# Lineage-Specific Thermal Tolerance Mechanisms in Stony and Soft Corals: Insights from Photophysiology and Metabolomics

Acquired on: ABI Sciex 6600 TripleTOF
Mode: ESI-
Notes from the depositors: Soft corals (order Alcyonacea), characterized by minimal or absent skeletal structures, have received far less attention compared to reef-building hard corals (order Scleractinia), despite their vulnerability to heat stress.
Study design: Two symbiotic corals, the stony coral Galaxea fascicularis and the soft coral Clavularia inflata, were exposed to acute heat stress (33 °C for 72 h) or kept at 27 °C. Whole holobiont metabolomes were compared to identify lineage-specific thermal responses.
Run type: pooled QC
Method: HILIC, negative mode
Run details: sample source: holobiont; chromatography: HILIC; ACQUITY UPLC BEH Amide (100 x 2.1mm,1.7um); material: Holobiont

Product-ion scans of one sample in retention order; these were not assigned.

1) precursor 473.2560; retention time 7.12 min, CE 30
131.0478;15.0
173.0994;35.5
215.1481;30.8
239.0626;6.7
265.1466;9.8
387.1789;5.9
411.2896;6.1
429.2070;100.0
429.2315;18.1
429.2541;36.2
443.2632;27.6

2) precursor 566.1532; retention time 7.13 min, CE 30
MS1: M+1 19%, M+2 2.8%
61.9879;100.0

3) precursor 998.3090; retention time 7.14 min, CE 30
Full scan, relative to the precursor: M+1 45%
876.1116;0.9
998.3109;100.0

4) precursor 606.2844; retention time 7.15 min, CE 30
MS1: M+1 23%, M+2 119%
59.0149;5.4
512.2530;10.5
524.2630;13.3
576.2624;5.6
576.2753;16.3
589.2737;8.5
606.2867;100.0

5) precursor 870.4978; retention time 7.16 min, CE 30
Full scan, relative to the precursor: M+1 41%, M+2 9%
826.4851;3.9
867.7394;0.8
870.5048;100.0

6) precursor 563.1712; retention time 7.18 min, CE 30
143.0324;13.3
161.0403;4.7
179.0475;39.8
179.0564;17.4
221.0647;11.0
339.8887;20.5
444.8491;7.8
463.0383;24.0
503.1535;100.0

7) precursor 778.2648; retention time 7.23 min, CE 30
59.0143;0.9
61.9883;16.6
775.7595;6.6
778.2697;100.0

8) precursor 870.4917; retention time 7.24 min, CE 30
59.0130;1.1
768.8510;2.6
870.5029;100.0

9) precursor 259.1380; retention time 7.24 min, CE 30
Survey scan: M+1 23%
59.0132;8.6
70.0323;16.2
73.0379;6.6
114.9707;16.6
128.0391;13.1
131.0812;28.6
144.1119;27.9
145.0996;28.0
174.9618;20.5
199.1658;16.4
214.9057;100.0
240.9069;46.9

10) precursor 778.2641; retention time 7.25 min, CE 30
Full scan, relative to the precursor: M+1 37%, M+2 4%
61.9886;7.0
778.2733;100.0

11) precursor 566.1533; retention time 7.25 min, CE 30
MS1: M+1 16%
61.9874;100.0

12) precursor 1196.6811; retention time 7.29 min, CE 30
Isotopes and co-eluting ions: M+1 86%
1072.5891;1.3
1196.6897;100.0

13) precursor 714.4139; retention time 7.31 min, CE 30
61.9895;2.0
242.1518;2.9
467.2947;4.1
714.4169;100.0

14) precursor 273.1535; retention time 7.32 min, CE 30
116.9280;100.0
145.0979;12.1
158.1314;6.5
172.9599;7.9
212.1390;5.8
236.8634;7.1

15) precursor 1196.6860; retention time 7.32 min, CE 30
1125.9047;5.1
1196.6925;100.0

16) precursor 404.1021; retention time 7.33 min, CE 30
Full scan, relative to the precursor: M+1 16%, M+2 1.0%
61.9883;100.0
239.9511;17.7

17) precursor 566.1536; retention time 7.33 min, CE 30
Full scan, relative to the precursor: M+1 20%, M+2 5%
61.9883;100.0

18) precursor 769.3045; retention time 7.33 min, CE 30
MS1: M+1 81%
265.1465;100.0
654.3759;11.9

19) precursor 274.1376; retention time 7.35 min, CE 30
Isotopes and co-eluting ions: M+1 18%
59.0142;6.6
61.9880;11.0
109.0424;9.0
116.9252;32.5
117.9286;40.8
127.0465;26.6
128.0314;9.7
145.0634;45.3
145.0982;100.0
159.8903;44.8
177.9009;11.5
194.0870;9.0
212.1390;18.8
213.1343;9.4
237.8492;9.9

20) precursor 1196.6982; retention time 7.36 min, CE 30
1134.7538;0.7
1196.6888;100.0

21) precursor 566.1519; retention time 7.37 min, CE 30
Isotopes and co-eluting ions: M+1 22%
61.9886;100.0

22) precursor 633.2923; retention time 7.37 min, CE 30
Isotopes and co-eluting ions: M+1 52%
542.2614;16.3
569.3026;100.0
569.3212;20.8
618.2768;43.4
631.3057;17.6

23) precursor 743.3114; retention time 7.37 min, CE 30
141.0197;2.3
699.7293;5.1
740.8957;2.6
743.3065;100.0

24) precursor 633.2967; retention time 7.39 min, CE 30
141.0162;1.0
487.1984;1.2
513.0463;0.8
542.2774;1.3
549.3833;0.6
569.3040;10.6
618.2761;2.8
633.3005;100.0

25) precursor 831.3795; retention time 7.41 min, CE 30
542.2422;2.1
640.2549;0.7
813.3650;4.8
813.3884;5.5
831.3845;100.0

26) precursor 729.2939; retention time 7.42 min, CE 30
141.0146;0.7
583.2162;1.0
711.2780;2.0
711.4130;2.5
712.2540;1.0
712.2739;0.7
729.2883;100.0

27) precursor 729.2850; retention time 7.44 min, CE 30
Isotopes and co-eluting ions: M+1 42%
61.9900;1.0
141.0154;2.5
145.0998;1.0
625.2184;3.1
729.2850;100.0

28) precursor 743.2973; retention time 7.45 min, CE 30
59.0164;1.8
61.9886;0.7
141.0104;1.1
650.2584;4.7
699.2610;3.2
708.4100;2.4
725.2699;1.7
743.3044;100.0

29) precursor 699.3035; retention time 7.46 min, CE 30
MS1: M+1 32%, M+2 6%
536.2057;2.6
681.2894;38.3
699.3004;100.0

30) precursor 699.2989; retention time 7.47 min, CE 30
439.1934;3.6
536.2010;2.2
681.2911;38.4
699.3054;100.0

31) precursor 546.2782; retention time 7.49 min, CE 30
59.0134;6.2
245.1631;9.6
318.9774;5.5
458.2305;41.4
502.2137;5.1
502.2620;100.0
516.2521;10.4
546.2858;30.8

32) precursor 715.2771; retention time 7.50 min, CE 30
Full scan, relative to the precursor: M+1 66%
141.0174;4.1
265.1482;5.6
487.1722;5.1
627.2497;8.6
715.2859;100.0

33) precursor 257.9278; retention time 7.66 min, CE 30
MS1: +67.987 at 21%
59.0149;24.0
61.9889;43.6
115.9750;49.0
131.9512;75.1
139.9751;53.8
179.9806;36.2
195.9488;15.9
214.9147;100.0
257.9250;54.8

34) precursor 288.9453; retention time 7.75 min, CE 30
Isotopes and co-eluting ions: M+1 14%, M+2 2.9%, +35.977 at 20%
43.0005;6.8
100.9689;10.4
114.9345;4.4
120.9764;10.2
120.9811;15.9
136.9384;4.8
166.9448;28.0
182.9202;20.9
198.9529;100.0
204.9230;11.8
206.9347;23.7
214.9184;16.6
232.9325;9.4
234.9236;9.5
244.8943;12.9
270.9474;6.8

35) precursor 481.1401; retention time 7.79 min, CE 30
61.9870;4.1
113.0207;4.0
126.0255;57.1
195.0729;15.9
197.0848;7.1
241.0789;17.4
265.1451;100.0
338.9360;9.3
354.8520;9.5
354.8784;4.8
354.9049;9.5
380.8718;4.9
380.9553;7.4
382.8352;9.9
400.8523;7.6
418.8657;33.6
418.9030;7.8
436.8041;5.3
436.8863;10.6
444.8919;10.7
462.8360;8.2
463.1017;13.6

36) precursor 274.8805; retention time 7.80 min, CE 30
59.0147;49.4
61.9871;15.6
116.9284;100.0
117.0132;15.6
117.9313;33.3
118.9266;39.9
118.9375;10.5
127.0129;10.8
154.9441;14.2
158.9590;30.3
159.0227;12.1
170.9230;18.8
170.9854;18.8
174.9369;49.2
174.9561;12.7
178.9001;12.9
178.9841;81.2
196.9547;33.7
196.9906;27.8
201.9249;27.3
212.9373;21.0
214.9175;14.1
214.9771;28.2
230.9487;7.3
238.8565;57.5
238.9728;52.0
256.8740;15.4
256.9815;46.2

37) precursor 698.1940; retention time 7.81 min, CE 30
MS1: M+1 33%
59.0153;10.4
61.9873;19.2
89.0273;5.5
141.0089;6.9
141.0188;17.7
143.0332;9.2
161.0453;9.8
179.0537;100.0
222.9402;5.8
224.1393;8.7
225.8727;11.6
226.1195;11.6
227.2721;8.7
323.1012;30.8
329.1047;15.3
515.1403;8.8
515.1619;57.5
575.1823;9.3
618.4302;14.4
698.1846;25.5

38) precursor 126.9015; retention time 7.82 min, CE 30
55.0219;43.3
57.9743;29.6
65.9983;15.8
79.9552;100.0

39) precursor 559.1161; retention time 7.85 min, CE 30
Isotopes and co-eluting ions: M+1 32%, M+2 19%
59.0116;0.7
279.0493;6.6
301.0359;3.7
430.0667;1.9
430.0896;2.5
461.8043;3.3
515.1628;2.8
541.1077;9.0
559.1149;100.0

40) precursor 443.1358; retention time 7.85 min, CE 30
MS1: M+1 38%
59.0148;93.6
89.0244;25.0
222.7684;39.6
222.9476;19.8
223.1634;19.8
223.8295;39.7
225.0436;99.6
225.2547;77.8
226.0647;99.8
227.0025;40.0
227.2372;40.0
265.1420;43.2
293.0871;22.7
298.9091;91.7
354.9113;100.0

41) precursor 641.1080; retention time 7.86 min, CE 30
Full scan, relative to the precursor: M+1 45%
141.0188;7.9
515.1596;19.5
559.1070;100.0
581.0986;64.1
581.1358;9.3
641.1146;9.8

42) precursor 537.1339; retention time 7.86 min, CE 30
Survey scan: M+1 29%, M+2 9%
261.0518;2.0
279.0590;26.4
390.0771;2.2
390.0988;3.7
408.0867;1.6
408.1046;4.8
408.1253;1.9
475.1299;11.4
519.1323;18.7
537.1351;100.0

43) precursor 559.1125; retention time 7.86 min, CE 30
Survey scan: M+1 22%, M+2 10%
128.0335;2.9
265.1443;2.7
279.0414;4.2
279.0574;0.7
430.0754;10.4
430.1031;3.9
490.4368;4.7
541.0921;2.0
541.1182;3.9
559.1143;100.0

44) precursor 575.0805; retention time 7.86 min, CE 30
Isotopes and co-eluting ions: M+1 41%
59.0169;1.1
446.0590;12.6
557.0958;14.1
575.0754;100.0

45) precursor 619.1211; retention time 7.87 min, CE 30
559.1071;100.0
559.1284;29.2
559.1545;8.3
619.1145;87.8

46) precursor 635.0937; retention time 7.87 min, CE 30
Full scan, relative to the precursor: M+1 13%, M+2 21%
143.0315;5.3
179.0471;5.9
179.0593;8.9
515.1562;10.0
537.1301;15.3
575.0811;50.2
575.1071;31.7
617.0787;10.9
635.1022;100.0

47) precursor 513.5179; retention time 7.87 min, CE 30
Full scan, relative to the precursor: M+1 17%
513.3316;100.0

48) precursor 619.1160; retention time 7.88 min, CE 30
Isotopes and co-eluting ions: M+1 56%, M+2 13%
301.0179;5.7
559.1039;100.0
583.0781;10.7
601.0724;10.8
619.1205;12.3

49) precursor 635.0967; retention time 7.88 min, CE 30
515.1582;3.3
537.1240;17.0
537.1565;20.4
575.0900;68.7
575.1204;10.6
635.0971;100.0

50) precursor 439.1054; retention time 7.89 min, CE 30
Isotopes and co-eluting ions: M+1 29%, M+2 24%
265.1460;100.0

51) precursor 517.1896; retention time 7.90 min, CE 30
128.0349;100.0
129.0371;19.2
130.0393;17.0
239.0665;44.6
240.0696;17.4
241.0708;37.0
257.0714;4.4
265.1475;70.4
370.1262;9.9
388.1194;7.4
455.1635;7.3
499.1523;43.2
